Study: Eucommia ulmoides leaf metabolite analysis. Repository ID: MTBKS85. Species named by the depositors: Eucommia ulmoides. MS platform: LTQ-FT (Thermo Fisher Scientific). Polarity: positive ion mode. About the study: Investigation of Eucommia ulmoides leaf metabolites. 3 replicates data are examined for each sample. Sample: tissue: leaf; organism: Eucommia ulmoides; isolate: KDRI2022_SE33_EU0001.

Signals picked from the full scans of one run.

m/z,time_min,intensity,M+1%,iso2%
642.276,31.18,2.2e4,-,-
595.166,31.18,1.7e4,-,-
445.186,31.18,1.6e4,-,-
659.195,31.18,1.5e4,-,-
540.613,31.18,1.2e4,-,-
1213.346,31.26,2.7e4,61,-
751.209,31.26,1.8e4,-,-
741.183,31.26,1.7e4,-,-
474.197,31.26,1.5e4,-,-
391.194,31.29,3.2e4,-,-
479.153,31.29,1.2e4,-,-
1030.250,31.33,1.8e4,-,-
567.135,31.37,5.8e4,-,-
581.128,31.37,3.3e4,-,-
538.229,31.37,1.3e4,-,-
603.108,31.37,1.2e4,-,-
603.133,31.42,5.1e4,-,-
581.141,31.42,3.1e4,-,-
546.195,31.42,2.6e4,-,-
524.194,31.42,2.5e4,20,-
786.232,31.42,2.1e4,-,-
524.206,31.42,1.8e4,-,-
503.249,31.42,1.2e4,-,-
786.246,31.46,6.5e4,26,-
769.220,31.46,5.0e4,43,-
791.202,31.46,5.0e4,31,-
380.032,31.46,4.4e4,-,-
311.995,31.46,1.8e4,-,-
817.291,31.46,1.6e4,-,-
786.206,31.46,1.6e4,-,-
812.335,31.46,1.5e4,-,-
791.160,31.46,1.5e4,-,-
791.187,31.46,1.2e4,-,-
404.087,31.46,1.2e4,-,-
387.165,31.50,4.9e4,27,-
404.192,31.50,4.8e4,-,-
1029.246,31.50,2.9e4,-,-
913.310,31.50,2.5e4,54,-
369.155,31.50,2.0e4,-,-
374.145,31.50,1.4e4,-,-
387.155,31.50,1.3e4,-,-
379.100,31.54,2.5e4,-,-
529.262,31.62,4.3e4,27,-
507.280,31.62,4.1e4,18,-
524.307,31.62,4.0e4,26,-
390.134,31.62,2.5e4,-,-
311.995,31.62,1.2e4,-,-
765.215,31.65,1.4e4,-,-
375.238,31.65,1.4e4,-,-
292.623,31.65,1.3e4,-,-
527.228,31.68,4.6e4,22,-
1031.505,31.68,2.2e4,-,-
552.210,31.68,2.1e4,-,-
589.217,31.68,1.7e4,-,-
1087.449,31.68,1.5e4,-,-
524.238,31.68,1.2e4,-,-
377.042,31.71,3.0e4,-,-
1082.494,31.71,1.5e4,-,-
847.301,31.71,1.3e4,-,-
578.235,31.74,3.2e4,39,-
280.599,31.74,3.0e4,-,-
1121.410,31.74,2.6e4,56,-
583.167,31.74,2.0e4,-,-
1065.467,31.74,1.4e4,-,-
525.231,31.77,3.6e4,-,-
303.050,31.77,3.2e4,-,-
1025.305,31.77,2.5e4,64,-
379.039,31.77,2.5e4,-,-
520.276,31.77,2.1e4,-,-
449.108,31.77,1.2e4,-,-
561.225,31.77,1.2e4,-,-
1047.287,31.80,2.8e4,58,-
487.079,31.80,2.8e4,-,-
532.129,31.80,2.1e4,-,-
293.055,31.80,2.1e4,-,-
1073.377,31.80,1.6e4,50,-
466.113,31.80,1.3e4,-,-
951.121,31.83,1.7e4,38,-
951.159,31.83,1.6e4,-,-
487.069,31.86,2.9e4,-,-
522.291,31.86,2.7e4,25,-
484.077,31.86,2.4e4,-,-
293.055,31.86,2.3e4,29,-
991.343,31.86,2.1e4,39,-
465.110,31.89,5.6e4,-,-
380.032,31.89,4.9e4,17,-
467.111,31.89,1.3e4,-,-
311.995,31.89,1.3e4,-,-
875.190,31.96,4.4e4,47,-
377.042,31.96,3.4e4,-,-
827.336,31.96,3.4e4,58,-
897.172,31.96,1.3e4,-,-
753.183,32.03,4.1e4,41,-
308.002,32.10,5.0e4,-,-
833.179,32.10,2.1e4,-,-
563.224,32.10,1.3e4,-,-
765.215,32.13,3.2e4,26,-
799.341,32.13,2.7e4,-,-
271.188,32.13,2.6e4,-,-
810.400,32.13,2.6e4,-,-
786.246,32.16,1.7e4,-,-
598.250,32.16,1.5e4,-,-
791.202,32.16,1.2e4,-,-
411.223,32.19,3.6e4,-,-
428.249,32.19,2.7e4,-,-
266.115,32.19,1.9e4,-,-
433.205,32.23,3.0e4,19,-
843.421,32.23,2.9e4,-,-
839.336,32.23,2.1e4,49,-
838.466,32.23,1.8e4,-,-
495.175,32.23,1.5e4,-,-
563.203,32.26,6.8e4,21,-
640.318,32.26,6.6e4,47,-
623.292,32.26,6.3e4,31,-
645.273,32.26,5.4e4,33,-
559.273,32.26,2.7e4,-,-
554.318,32.26,2.7e4,-,-
661.239,32.26,1.8e4,41,-
812.335,32.26,1.7e4,-,-
640.291,32.26,1.2e4,-,-
817.290,32.30,1.6e4,-,-
995.305,32.33,2.3e4,55,-
539.599,32.33,1.4e4,-,-
589.153,32.36,2.1e4,-,-
567.171,32.40,6.1e4,18,-
380.032,32.40,4.3e4,-,-
377.043,32.40,3.3e4,-,-
610.275,32.40,1.3e4,-,-
573.195,32.43,3.8e4,26,-
568.239,32.43,3.5e4,36,-
617.123,32.45,4.2e4,22,-
1123.680,32.45,3.8e4,-,-
617.138,32.45,3.1e4,21,-
596.160,32.45,2.2e4,-,-
1211.306,32.45,2.2e4,61,-
337.573,32.45,2.0e4,-,-
734.303,32.45,1.3e4,-,-
614.140,32.48,2.8e4,-,-
1189.326,32.48,1.7e4,65,-
338.075,32.48,1.5e4,-,-
287.055,32.48,1.3e4,-,-
449.108,32.48,1.2e4,-,-
540.208,32.55,4.6e4,-,-
811.420,32.55,4.5e4,-,-
667.167,32.55,3.9e4,-,-
841.351,32.55,2.4e4,-,-
791.129,32.55,2.4e4,-,-
535.109,32.55,2.1e4,-,-
373.566,32.55,2.0e4,-,-
311.995,32.55,1.4e4,-,-
540.613,32.55,1.2e4,70,-
668.144,32.58,3.3e4,-,-
769.107,32.58,2.0e4,38,-
689.101,32.58,1.9e4,-,-
689.121,32.58,1.7e4,-,-
236.184,32.58,1.6e4,-,-
1152.451,32.62,5.4e4,55,19
769.133,32.62,2.5e4,43,-
741.183,32.62,1.8e4,-,-
587.189,32.66,4.4e4,49,-
1157.407,32.66,4.3e4,48,-
681.167,32.66,2.1e4,-,-
619.203,32.66,1.4e4,-,-
527.247,32.70,7.2e4,27,-
785.265,32.70,1.3e4,-,-
527.239,32.70,1.3e4,-,-
780.309,32.70,1.2e4,-,-
522.291,32.74,3.2e4,-,-
559.154,32.74,2.5e4,-,-
505.258,32.74,2.5e4,-,-
505.247,32.74,2.4e4,-,-
393.188,32.74,1.4e4,-,-
543.184,32.77,5.4e4,-,-
1081.306,32.77,3.7e4,-,-
397.124,32.77,2.3e4,-,-
936.315,32.77,2.1e4,-,-
555.127,32.77,1.8e4,-,-
519.161,32.77,1.4e4,-,-
1071.301,32.79,6.7e4,50,-
1093.283,32.79,3.0e4,70,-
315.542,32.79,2.5e4,-,-
1101.172,32.84,6.0e4,-,-
303.050,32.84,6.0e4,20,-
377.042,32.84,3.7e4,-,-
1104.211,32.84,3.0e4,-,-
552.071,32.84,2.2e4,-,-
1395.221,32.84,1.8e4,88,-
571.080,32.84,1.8e4,-,-
574.081,32.84,1.5e4,-,-
276.048,32.86,6.5e4,-,-
309.999,32.89,3.9e4,16,52
1123.229,32.89,1.5e4,53,-
308.001,32.91,6.4e4,-,-
380.032,32.91,5.9e4,20,-
1123.153,32.91,5.6e4,57,-
1120.175,32.91,4.4e4,101,-
1102.176,32.91,2.7e4,42,-
303.044,32.91,2.4e4,-,-
307.994,32.91,1.7e4,-,-
570.055,32.91,1.3e4,-,-
1123.101,32.93,5.2e4,58,19
309.998,32.93,4.8e4,-,-
1139.148,32.93,3.6e4,54,-
1118.229,32.93,3.1e4,54,20
379.039,32.93,2.7e4,-,-
1395.723,32.93,1.9e4,-,-
845.127,32.96,3.9e4,82,-
1159.379,32.96,3.2e4,47,-
1121.680,32.96,1.4e4,-,-
336.055,32.98,1.4e4,-,-
359.750,32.98,1.2e4,-,-
589.050,33.00,1.2e4,-,-
315.542,33.03,2.3e4,-,-
669.240,33.13,1.2e4,-,-
667.151,33.15,3.7e4,36,-
377.042,33.15,3.3e4,-,-
435.093,33.15,2.9e4,-,-
411.222,33.15,2.7e4,-,-
485.145,33.15,2.6e4,-,-
671.271,33.15,1.3e4,-,-
780.309,33.15,1.2e4,-,-
308.001,33.18,5.1e4,-,-
838.466,33.18,3.1e4,-,-
598.250,33.18,3.0e4,-,-
843.421,33.18,3.0e4,40,-
603.206,33.18,2.6e4,26,-
271.189,33.18,1.7e4,-,-
540.613,33.18,1.3e4,-,-
428.237,33.21,3.6e4,18,-
433.192,33.21,3.0e4,-,-
433.201,33.21,1.8e4,-,-
608.198,33.21,1.7e4,33,-
610.275,33.21,1.3e4,-,-
483.281,33.21,1.3e4,-,-
380.032,33.24,4.8e4,-,-
379.039,33.24,2.3e4,-,-
428.244,33.24,2.1e4,-,-
581.150,33.24,1.3e4,-,-
493.207,33.24,1.3e4,-,-
492.244,33.26,3.5e4,26,-
497.200,33.26,3.4e4,-,-
475.218,33.26,2.8e4,20,-
533.200,33.30,3.0e4,-,-
463.245,33.30,1.6e4,36,-
311.995,33.39,1.5e4,-,-
380.032,33.42,5.3e4,-,-
497.177,33.42,3.4e4,24,-
1157.406,33.42,3.1e4,63,23
587.189,33.42,2.7e4,51,-
1068.431,33.42,1.3e4,49,-
775.282,33.42,1.2e4,-,-
309.998,33.45,4.0e4,-,-
1152.451,33.45,3.8e4,69,28
503.192,33.45,2.2e4,-,-
811.921,33.45,1.5e4,-,-
610.275,33.45,1.2e4,-,-
573.173,33.48,2.5e4,-,-
810.875,33.48,2.1e4,-,-
538.229,33.48,2.0e4,-,-
543.184,33.48,1.5e4,-,-
568.217,33.48,1.3e4,-,-
635.165,33.48,1.2e4,-,-
481.168,33.52,4.3e4,-,-
729.241,33.52,3.1e4,41,-
764.275,33.52,2.5e4,-,-
764.299,33.52,2.2e4,-,-
769.230,33.52,1.8e4,-,-
769.254,33.52,1.8e4,-,-
609.294,33.52,1.5e4,34,-
476.213,33.56,4.0e4,-,-
307.081,33.61,3.2e4,-,-
561.158,33.65,2.1e4,-,-
810.400,33.68,2.9e4,101,-
236.184,33.68,1.6e4,-,-
351.071,33.74,1.7e4,-,-
393.189,33.77,5.6e4,-,-
371.207,33.80,4.4e4,-,-
309.998,33.80,4.3e4,-,-
433.204,33.80,3.8e4,-,-
388.233,33.80,2.8e4,-,-
607.215,33.80,2.7e4,-,-
428.248,33.80,2.4e4,-,-
529.262,33.80,2.4e4,-,-
524.307,33.80,1.5e4,-,-
585.233,33.80,1.4e4,-,-
377.042,33.83,2.8e4,-,-
602.260,33.83,2.0e4,-,-
396.207,33.83,1.4e4,-,-
390.248,33.86,2.6e4,-,-
454.120,33.86,1.7e4,-,-
373.213,33.88,7.0e4,15,-
373.219,33.88,5.9e4,-,-
395.194,33.88,3.9e4,18,-
767.420,33.88,3.3e4,-,-
805.421,33.88,2.5e4,-,-
433.192,33.88,1.7e4,-,-
764.300,33.88,1.5e4,50,-
428.237,33.88,1.5e4,-,-
764.275,33.88,1.4e4,-,-
764.314,33.91,5.3e4,50,-
769.269,33.91,5.2e4,48,15
729.263,33.91,1.9e4,50,-
880.362,33.91,1.2e4,-,-
729.241,33.94,2.1e4,40,-
453.113,33.94,1.8e4,-,-
769.255,33.94,1.3e4,-,-
309.998,33.97,4.3e4,-,-
936.315,33.97,2.0e4,-,-
857.347,33.97,1.5e4,-,-
1062.396,33.97,1.3e4,-,-
517.134,34.01,2.3e4,-,-
1025.197,34.01,1.8e4,62,-
573.077,34.01,1.5e4,-,-
379.039,34.03,2.2e4,-,-
573.064,34.03,2.1e4,-,-
287.055,34.03,1.9e4,-,-
449.115,34.03,1.6e4,-,-
470.145,34.03,1.2e4,-,-
449.094,34.06,5.6e4,21,-
471.075,34.06,1.7e4,-,-
471.084,34.06,1.6e4,-,-
449.103,34.09,4.5e4,-,-
1003.215,34.09,1.7e4,-,-
901.220,34.09,1.5e4,-,-
759.287,34.11,4.1e4,47,-
922.236,34.11,2.8e4,48,-
923.204,34.11,2.3e4,-,-
307.576,34.11,1.4e4,-,-
513.118,34.11,1.3e4,49,-
905.210,34.11,1.3e4,-,-
759.248,34.11,1.2e4,-,-
759.273,34.11,1.2e4,-,-
905.231,34.14,4.6e4,50,-
494.145,34.14,2.9e4,-,-
927.212,34.14,2.9e4,-,-
453.104,34.14,2.6e4,-,-
794.325,34.14,2.6e4,41,-
1061.393,34.14,2.3e4,-,-
799.280,34.14,2.3e4,-,-
922.201,34.14,2.1e4,-,-
1036.471,34.14,1.7e4,93,-
454.122,34.17,5.0e4,14,-
470.145,34.17,2.0e4,35,-
904.268,34.17,1.6e4,61,-
435.116,34.20,2.2e4,-,-
887.241,34.20,1.8e4,-,-
309.999,34.23,4.2e4,-,-
236.184,34.23,1.7e4,-,-
928.216,34.23,1.6e4,-,-
538.229,34.23,1.2e4,-,-
380.032,34.26,4.6e4,-,-
328.089,34.26,2.7e4,-,-
907.361,34.26,1.6e4,-,-
1041.247,34.26,1.5e4,59,-
924.387,34.29,1.5e4,-,-
311.995,34.29,1.4e4,-,-
589.182,34.36,2.7e4,-,-
568.240,34.36,1.5e4,-,-
713.292,34.36,1.2e4,-,-
764.299,34.40,7.1e4,39,-
764.275,34.40,6.2e4,37,-
769.254,34.40,6.1e4,41,-
769.229,34.40,5.0e4,43,-
549.212,34.40,4.5e4,-,-
699.265,34.40,2.8e4,-,-
413.634,34.40,2.5e4,-,-
729.241,34.40,2.3e4,56,-
567.223,34.40,1.6e4,-,-
519.202,34.40,1.4e4,-,-
341.139,34.40,1.3e4,-,-
371.149,34.43,3.5e4,-,-
971.356,34.43,2.2e4,-,-
729.263,34.43,2.2e4,54,-
965.344,34.43,1.9e4,-,-
577.205,34.43,1.5e4,-,-
1006.393,34.43,1.3e4,-,-
753.153,34.47,1.2e4,-,-
771.285,34.51,3.3e4,-,-
766.330,34.51,3.0e4,-,-
524.307,34.54,4.2e4,-,-
529.262,34.54,3.3e4,-,-
573.086,34.58,5.6e4,-,-
741.183,34.58,1.3e4,-,-
380.032,34.71,5.8e4,-,-
814.367,34.71,5.2e4,58,-
271.188,34.71,2.5e4,-,-
478.265,34.75,4.0e4,-,-
379.039,34.75,2.2e4,-,-
809.205,34.75,2.1e4,51,-
1006.393,34.75,1.6e4,-,-
1014.470,34.75,1.5e4,-,-
540.947,34.75,1.5e4,-,-
960.387,34.75,1.3e4,-,-
595.229,34.79,1.9e4,-,-
799.279,34.82,1.4e4,-,-
311.995,34.90,1.7e4,-,-
821.635,34.92,2.0e4,-,-
235.183,34.92,1.4e4,-,-
588.284,34.92,1.4e4,-,-
307.545,34.95,1.9e4,-,-
